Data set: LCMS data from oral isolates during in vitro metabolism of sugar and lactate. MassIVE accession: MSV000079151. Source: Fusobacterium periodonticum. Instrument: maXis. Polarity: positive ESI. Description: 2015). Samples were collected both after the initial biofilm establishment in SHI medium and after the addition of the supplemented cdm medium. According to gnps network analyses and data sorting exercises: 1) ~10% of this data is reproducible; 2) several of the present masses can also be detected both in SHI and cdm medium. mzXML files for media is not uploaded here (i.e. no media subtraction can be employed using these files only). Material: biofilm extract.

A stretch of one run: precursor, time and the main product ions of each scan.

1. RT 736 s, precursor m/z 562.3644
# top [60-100%]
562.367
# high [25-60%]
560.428
# mid [5-25%]
560.375, 559.420, 515.249, 336.234, 270.982, 356.016, 220.933, 417.994, 540.756, 398.374, 554.626, 423.935, 256.261, 257.263, 424.380, 231.181, 369.839, 494.125, 244.973, 289.846

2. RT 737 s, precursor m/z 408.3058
# top [60-100%]
184.072, 264.267
# high [25-60%]
236.161, 250.175, 221.176
# mid [5-25%]
266.170, 149.135, 265.274, 180.098, 135.015, 399.348, 54.897, 185.083, 248.174, 138.989, 125.004, 152.078, 178.122, 368.886, 164.107, 222.180, 296.885

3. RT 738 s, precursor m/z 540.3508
# top [60-100%]
540.356
# mid [5-25%]
382.343, 270.979, 378.276, 398.380, 128.141, 397.357, 538.379, 538.611, 404.915, 521.829, 290.975, 336.888, 486.211, 479.333, 518.792, 453.173, 200.953, 189.133, 482.309, 239.238, 255.160

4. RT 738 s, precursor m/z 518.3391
# top [60-100%]
518.339
# high [25-60%]
516.390, 515.393
# mid [5-25%]
133.097, 213.242, 487.946, 270.318, 212.243, 195.022, 173.076, 416.299, 477.330, 233.955, 413.838, 515.335, 479.304, 387.881, 204.100, 329.217, 499.314, 313.312, 404.462

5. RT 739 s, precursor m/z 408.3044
# top [60-100%]
184.072
# high [25-60%]
250.178, 264.269, 266.273
# mid [5-25%]
185.080, 315.751, 220.161, 345.198, 96.083, 135.003, 262.983, 399.157, 221.175, 192.128, 265.273, 362.314, 222.183, 171.011, 385.791, 389.309, 163.147, 266.168

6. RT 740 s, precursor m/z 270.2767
# top [60-100%]
270.278
# mid [5-25%]
187.146, 149.137, 171.115, 133.104, 155.057, 123.116, 107.086, 159.113, 135.001, 143.087, 145.110, 175.145, 188.914, 119.084, 215.190

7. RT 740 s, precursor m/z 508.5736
# top [60-100%]
508.579
# mid [5-25%]
144.079, 479.306, 150.130, 232.126, 365.313, 466.797, 313.030, 337.217, 380.811, 297.272, 289.812, 310.223, 466.242, 285.293, 491.385, 327.133, 457.232, 192.965, 491.227, 304.988, 471.300

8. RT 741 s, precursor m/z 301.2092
# top [60-100%]
301.209
# mid [5-25%]
258.251, 275.254, 277.262
# low [0-5%]
257.246, 240.239, 189.870, 298.309, 239.232, 255.208, 123.116, 222.236, 299.197, 154.131, 276.262, 299.231, 242.240, 299.280, 96.089, 287.097, 252.879, 171.860

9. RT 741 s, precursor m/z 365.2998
# top [60-100%]
365.302
# mid [5-25%]
145.098
# low [0-5%]
184.071, 151.134, 137.129, 265.279, 175.134, 257.243, 327.229, 135.001, 323.232, 363.178, 264.272, 354.234, 363.118, 321.114, 130.068, 363.315, 362.792, 222.874, 346.219, 245.148

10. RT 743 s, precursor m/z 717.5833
# top [60-100%]
184.073
# high [25-60%]
717.588
# mid [5-25%]
185.074, 575.538, 379.302, 537.475, 140.136, 564.465, 578.551, 184.115, 426.809, 202.080, 713.367, 186.072, 200.057, 650.357, 287.958, 301.207, 378.280
# low [0-5%]
163.142, 373.141, 237.122

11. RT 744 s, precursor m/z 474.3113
# top [60-100%]
474.315
# mid [5-25%]
472.363, 405.172, 435.828, 221.180, 307.992, 159.118, 368.245, 435.205, 135.003, 151.149, 404.911, 472.292, 337.949, 471.300, 250.172, 222.177, 395.132, 413.121, 351.211, 431.158, 439.801

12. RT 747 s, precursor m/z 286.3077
# top [60-100%]
286.309
# high [25-60%]
284.295
# mid [5-25%]
219.170, 160.131, 131.085, 213.163, 268.302, 238.989
# low [0-5%]
161.135, 173.015, 197.132, 245.235, 173.133, 123.114, 284.333, 245.123, 91.050, 142.077, 118.074, 139.111, 215.179, 177.160

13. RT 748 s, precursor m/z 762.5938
# top [60-100%]
184.073
# high [25-60%]
762.596
# mid [5-25%]
760.577, 386.930, 496.557, 185.064, 575.519, 176.994, 635.405, 654.622, 148.940, 251.931, 331.895, 343.931, 454.173, 483.402, 331.272, 327.220, 617.572, 156.951, 728.522, 577.500

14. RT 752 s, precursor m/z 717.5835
# top [60-100%]
184.073, 717.589
# mid [5-25%]
577.555, 185.075, 327.223, 161.041, 534.393, 194.034, 435.811, 708.094, 125.011, 95.079, 589.446, 122.038, 434.300, 700.467, 287.044, 295.128, 262.170, 475.172, 583.148, 575.530

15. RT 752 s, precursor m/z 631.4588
# top [60-100%]
327.229
# high [25-60%]
328.231
# mid [5-25%]
617.552, 629.435, 191.052, 236.155, 224.068, 341.265, 201.168, 309.117, 164.145, 173.083, 265.260, 333.114, 588.167, 453.330, 126.135, 135.112, 176.039, 345.239, 360.272, 361.239

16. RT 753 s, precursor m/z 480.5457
# top [60-100%]
480.551
# mid [5-25%]
435.296, 465.534, 478.326, 225.177, 242.280, 254.290, 297.259, 327.229, 446.319, 477.322, 478.536, 167.085, 173.081, 386.257, 258.282, 256.299, 369.778, 435.333, 441.233, 214.248, 355.217

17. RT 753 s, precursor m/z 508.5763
# top [60-100%]
508.580
# mid [5-25%]
327.227, 175.150, 288.814, 489.297, 257.298, 216.919, 266.097, 369.743, 381.317, 268.978, 286.283, 493.404, 506.357, 203.069, 395.202, 111.114, 189.139, 378.838, 184.885, 287.246, 450.170

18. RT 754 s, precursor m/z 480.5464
# top [60-100%]
480.549
# mid [5-25%]
256.298, 340.162, 184.888, 478.483, 432.874, 107.973, 364.895, 259.191, 287.975, 229.266, 230.114, 451.264, 348.827, 336.187, 437.308, 477.426, 353.171, 395.242, 412.212, 368.798, 477.313

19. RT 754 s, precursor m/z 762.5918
# top [60-100%]
184.073
# high [25-60%]
762.598
# mid [5-25%]
185.076, 760.578, 124.999, 454.360, 559.926, 266.269, 326.270, 164.010, 760.083, 186.075, 552.351, 760.489, 540.900, 472.901, 412.103, 282.293, 760.829, 486.145, 200.950, 98.982

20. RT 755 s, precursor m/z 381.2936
# top [60-100%]
381.296
# mid [5-25%]
241.089, 364.279, 227.957, 239.054, 145.994, 258.196
# low [0-5%]
264.269, 307.240, 138.996, 187.007, 269.088, 323.228, 322.206, 355.205, 122.095, 174.989, 211.148, 338.172, 358.883, 341.187, 365.344

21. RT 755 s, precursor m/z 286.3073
# top [60-100%]
286.310
# mid [5-25%]
284.292, 135.079, 248.242, 267.260, 203.148, 270.121, 213.163, 268.313, 259.134, 150.135
# low [0-5%]
175.126

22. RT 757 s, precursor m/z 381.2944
# top [60-100%]
381.298
# mid [5-25%]
178.012, 110.108, 218.208, 378.783, 217.036
# low [0-5%]
203.021, 321.214, 379.399, 379.783, 286.184, 122.093, 195.069, 167.011, 266.067, 172.071, 184.071, 260.198, 348.273, 377.243, 339.183, 379.236

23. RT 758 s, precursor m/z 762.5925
# top [60-100%]
184.073
# high [25-60%]
760.591, 762.600
# mid [5-25%]
226.947, 185.077, 270.976, 576.505, 489.988, 278.905, 480.549, 627.867, 125.000, 186.075, 146.982, 632.623, 136.122, 367.313, 698.582, 475.306, 503.307, 407.284, 760.499

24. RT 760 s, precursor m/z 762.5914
# top [60-100%]
184.073
# high [25-60%]
762.595, 760.578
# mid [5-25%]
185.073, 104.110, 516.732, 439.892, 311.195, 488.861, 402.939, 264.939, 342.187, 344.292, 212.092, 382.133, 759.545, 200.119, 592.809, 758.525, 583.835, 759.632, 588.181

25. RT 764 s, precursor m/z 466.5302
# top [60-100%]
466.534
# mid [5-25%]
464.959, 436.331, 425.363, 463.324, 158.962, 362.876, 135.003, 174.945, 327.220, 381.912, 446.176, 307.178, 345.231, 464.341, 245.943, 394.190, 451.298, 383.216, 448.411, 404.335, 270.986

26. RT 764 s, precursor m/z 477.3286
# top [60-100%]
475.318, 477.334
# high [25-60%]
135.003, 270.981, 293.872, 250.909, 427.307, 191.035, 244.839, 455.256, 223.116, 243.947, 304.978, 358.266, 149.059, 450.981, 461.327, 362.868, 433.363, 366.082, 351.226
# mid [5-25%]
443.376

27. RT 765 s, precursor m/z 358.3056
# top [60-100%]
358.310
# mid [5-25%]
341.303, 184.070, 317.242, 266.243, 210.189, 156.941, 197.140, 315.219, 306.240, 333.303, 356.282, 185.077, 184.239, 326.979

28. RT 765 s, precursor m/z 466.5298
# top [60-100%]
466.533
# mid [5-25%]
212.069, 383.329, 130.061, 464.744, 426.303, 163.076, 450.389, 425.334, 242.286, 284.064, 432.804, 157.026, 353.254, 403.315, 314.278, 447.320, 423.309, 451.340, 464.331, 405.315, 381.310

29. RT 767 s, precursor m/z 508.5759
# top [60-100%]
508.578
# mid [5-25%]
282.309, 218.920, 287.236, 465.246, 473.330, 226.960, 221.078, 370.900, 184.888, 223.092, 482.326, 270.311, 369.797, 465.332, 372.899, 134.998, 257.266, 256.303, 306.895, 147.994, 447.143

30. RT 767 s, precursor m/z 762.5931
# top [60-100%]
184.074
# high [25-60%]
762.600, 124.998
# mid [5-25%]
760.649, 760.579, 158.963, 226.947, 144.079, 135.008, 515.308, 422.879, 201.156, 478.496, 490.878, 200.964, 524.388, 627.518, 495.905, 559.846, 422.940, 502.124, 456.858

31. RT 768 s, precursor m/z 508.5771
# top [60-100%]
508.584
# mid [5-25%]
226.950, 162.944, 196.169, 241.268, 315.790, 506.328, 200.950, 318.789, 506.415, 228.962, 170.096, 382.285, 390.335, 178.113, 158.965, 137.137, 271.313, 302.916, 315.009, 256.306, 270.972

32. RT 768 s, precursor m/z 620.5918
# top [60-100%]
540.011, 393.969
# high [25-60%]
331.955, 264.265, 455.994, 477.990, 558.010, 125.992, 329.954, 604.597, 204.103
# mid [5-25%]
247.937, 274.931, 395.976, 605.606, 310.936, 556.784, 254.916, 266.941, 208.974, 267.955, 123.996

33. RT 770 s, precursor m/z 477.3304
# top [60-100%]
477.335
# high [25-60%]
475.322
# mid [5-25%]
188.103, 363.861, 228.270, 149.055, 238.113, 121.014, 447.302, 271.989, 411.315, 475.245, 306.282, 306.257, 275.899, 270.975, 403.262, 466.844, 433.247, 472.299, 341.238, 150.064

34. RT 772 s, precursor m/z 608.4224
# top [60-100%]
467.408
# high [25-60%]
468.411
# mid [5-25%]
226.228, 608.418, 200.951, 605.386, 333.179, 109.106, 150.125, 95.093, 257.215, 398.238, 336.921, 311.929, 211.200, 605.603, 226.950, 229.212, 211.085, 482.400, 469.411, 229.173

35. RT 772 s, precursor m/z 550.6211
# top [60-100%]
550.629
# mid [5-25%]
184.901, 134.059, 132.983, 527.985, 548.563, 134.996, 529.330, 217.987, 298.347, 475.193, 365.134, 260.950, 239.229, 263.089, 150.128, 281.293, 402.276, 418.275, 548.475, 236.947, 481.361

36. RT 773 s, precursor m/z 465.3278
# top [60-100%]
465.333
# mid [5-25%]
242.863, 361.216, 301.173, 353.216, 308.291, 200.947, 463.295, 226.950, 463.340, 258.935, 158.964, 270.982, 270.007, 312.875, 462.421, 364.290, 313.178, 449.334, 258.909, 436.334, 445.125

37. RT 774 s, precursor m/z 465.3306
# top [60-100%]
465.333
# high [25-60%]
257.186, 463.315
# mid [5-25%]
192.927, 423.792, 200.951, 319.212, 135.003, 463.350, 447.327, 463.462, 311.311, 249.039, 96.922, 226.955, 405.331, 462.362, 60.996, 301.207, 313.266, 382.296, 447.281

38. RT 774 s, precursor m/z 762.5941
# top [60-100%]
184.073
# high [25-60%]
762.605, 760.581
# mid [5-25%]
480.370, 759.630, 135.003, 481.177, 589.465, 490.849, 492.820, 559.850, 226.956, 270.969, 758.952, 125.000, 334.929, 363.918, 430.913, 200.947, 709.953, 185.076, 164.005

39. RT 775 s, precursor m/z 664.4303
# top [60-100%]
664.434
# mid [5-25%]
646.613, 661.487, 264.265, 282.283, 662.446, 647.601, 265.279, 382.763, 661.398, 662.493, 240.113, 406.382, 217.104, 247.240
# low [0-5%]
579.980, 661.974, 396.881, 614.109, 463.273, 600.489, 598.979

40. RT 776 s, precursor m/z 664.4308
# top [60-100%]
647.615, 661.594, 311.295, 282.282
# high [25-60%]
660.582, 662.485, 662.617, 325.214, 353.224, 646.462, 252.277, 362.940, 462.928, 283.287, 264.268, 656.239, 603.524, 289.138, 226.958, 359.222, 217.106, 265.280

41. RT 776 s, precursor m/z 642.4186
# top [60-100%]
621.604
# high [25-60%]
640.462, 264.272, 600.487, 574.298, 640.607, 590.628, 284.272, 341.363, 223.204, 541.369, 603.608, 256.239, 184.890, 640.394, 622.595, 226.950, 425.815, 611.358, 132.987, 540.892, 622.634

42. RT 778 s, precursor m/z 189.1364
# top [60-100%]
189.140
# high [25-60%]
149.121, 134.098
# mid [5-25%]
118.069, 108.902, 118.970, 174.116, 173.109, 88.092, 121.963, 147.933, 135.102
# low [0-5%]
135.171

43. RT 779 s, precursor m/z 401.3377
# top [60-100%]
401.341
# mid [5-25%]
399.257, 159.120, 399.295, 364.218, 184.077, 365.309, 149.130, 189.128, 366.314, 161.091, 383.332, 135.001, 163.109, 159.970, 107.084, 131.087, 183.117, 270.972, 121.101, 340.305, 125.056

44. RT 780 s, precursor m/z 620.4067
# top [60-100%]
620.408
# mid [5-25%]
540.005, 393.964, 264.271, 477.990, 362.943, 475.991, 415.964, 556.868, 558.010, 495.984
# low [0-5%]
542.613, 287.239, 287.958, 600.260, 618.426, 167.938, 578.403, 604.603, 401.932, 181.950, 388.253

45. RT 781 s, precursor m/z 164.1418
# top [60-100%]
164.143, 135.103
# mid [5-25%]
134.097, 136.107, 120.078, 149.118, 98.961, 122.091, 117.068, 137.078, 146.078
# low [0-5%]
121.086, 123.087, 147.102, 149.078, 148.111, 147.083, 107.075, 162.109, 150.123, 106.063

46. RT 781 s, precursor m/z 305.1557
# top [60-100%]
305.156
# mid [5-25%]
145.091, 264.210, 303.297, 236.084, 164.150, 303.231, 303.193

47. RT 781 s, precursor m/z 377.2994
# top [60-100%]
377.302
# mid [5-25%]
375.289, 174.947, 317.287, 301.211, 107.963, 375.382, 175.952, 226.951, 243.946, 184.071, 224.861, 346.126, 375.150, 335.300, 374.388, 264.906, 311.827

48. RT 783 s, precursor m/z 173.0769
# top [60-100%]
173.078
# mid [5-25%]
159.090, 158.095

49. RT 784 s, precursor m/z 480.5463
# top [60-100%]
480.550
# mid [5-25%]
478.338, 477.328, 318.235, 478.394, 410.339, 149.096, 107.974, 256.303
# low [0-5%]
207.133, 398.223, 437.355, 443.300, 419.187, 284.319, 464.504, 478.530, 240.265, 351.341, 215.129, 173.076, 407.361

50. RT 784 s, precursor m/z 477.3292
# top [60-100%]
477.333
# high [25-60%]
475.321
# mid [5-25%]
178.176, 457.304, 435.304, 165.090, 474.364, 339.241, 351.218, 150.128, 461.326, 217.937, 284.326, 295.207, 433.326, 474.777, 329.231, 437.299, 449.224
# low [0-5%]
427.290, 304.262, 436.326

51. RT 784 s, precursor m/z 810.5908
# top [60-100%]
184.073, 146.982
# high [25-60%]
810.596
# mid [5-25%]
627.535, 605.550, 606.547, 627.621, 807.625, 628.527, 627.473, 125.000, 808.580, 128.069
# low [0-5%]
218.155, 136.120, 185.077, 368.317, 751.524, 807.804, 109.097, 149.130, 279.175

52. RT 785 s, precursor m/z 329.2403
# top [60-100%]
329.243
# mid [5-25%]
286.289, 327.234, 287.320, 311.311, 263.138, 326.856, 271.235, 289.260, 311.195, 289.148, 327.303, 95.081, 135.001, 166.166, 268.270, 303.287, 304.294, 313.898
# low [0-5%]
315.147, 327.670, 285.276

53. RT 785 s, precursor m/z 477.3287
# top [60-100%]
477.334
# high [25-60%]
475.322
# mid [5-25%]
173.078, 217.104, 475.366, 339.182, 474.307, 434.350, 267.117, 435.387
# low [0-5%]
256.300, 273.254, 237.181, 258.286, 475.382, 464.435, 461.331, 437.146, 435.284, 459.264, 308.250, 242.283

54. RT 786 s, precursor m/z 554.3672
# top [60-100%]
554.373
# mid [5-25%]
551.629, 552.635, 552.339, 195.147, 226.959, 173.081
# low [0-5%]
165.131, 336.928, 421.918, 209.077, 543.871, 510.823, 200.953, 264.926, 421.338, 552.558, 269.108, 330.251, 550.911, 270.311, 211.759

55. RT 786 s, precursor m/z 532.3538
# top [60-100%]
532.359
# low [0-5%]
465.218, 529.887, 475.302, 329.240, 336.930, 530.549, 284.326, 394.880, 177.012, 353.228, 494.271, 274.140, 330.240, 529.349, 530.444, 135.010, 492.317, 511.147, 492.207, 493.360, 493.372

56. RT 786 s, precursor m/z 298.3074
# top [60-100%]
298.310
# mid [5-25%]
111.121, 214.972, 257.250, 159.115, 119.086, 193.004, 257.832
# low [0-5%]
233.900, 209.132, 289.237, 257.171

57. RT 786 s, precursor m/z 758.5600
# top [60-100%]
184.073
# high [25-60%]
758.567
# mid [5-25%]
122.946, 195.008, 756.544, 126.010, 281.898, 489.355, 179.100, 280.063, 755.522, 596.610, 697.452, 183.209, 517.330, 374.200, 375.953, 398.227, 700.562, 448.934, 689.659, 692.835

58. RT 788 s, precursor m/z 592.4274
# top [60-100%]
257.210
# high [25-60%]
451.413, 336.231, 592.427, 258.210
# mid [5-25%]
452.415, 590.408, 286.244, 380.217, 229.181, 183.172, 251.237, 576.573, 589.388, 238.265, 111.075, 150.138, 270.324, 411.279, 453.427, 574.448, 257.151

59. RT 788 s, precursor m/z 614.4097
# top [60-100%]
614.415
# mid [5-25%]
164.004, 120.967, 492.397, 312.964, 598.405, 451.421, 530.114, 572.396, 107.086, 373.738, 412.859, 558.185, 612.410, 244.849, 378.237, 358.216, 251.234, 401.391, 362.917, 571.412, 575.064

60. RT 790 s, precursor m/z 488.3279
# top [60-100%]
488.332
# mid [5-25%]
216.921, 486.494
# low [0-5%]
486.352, 270.969, 129.989, 200.970, 463.497, 485.361, 486.251, 135.029, 158.962, 336.929, 281.204, 477.336, 217.104, 416.251, 421.906, 163.038, 200.948, 270.992, 409.276
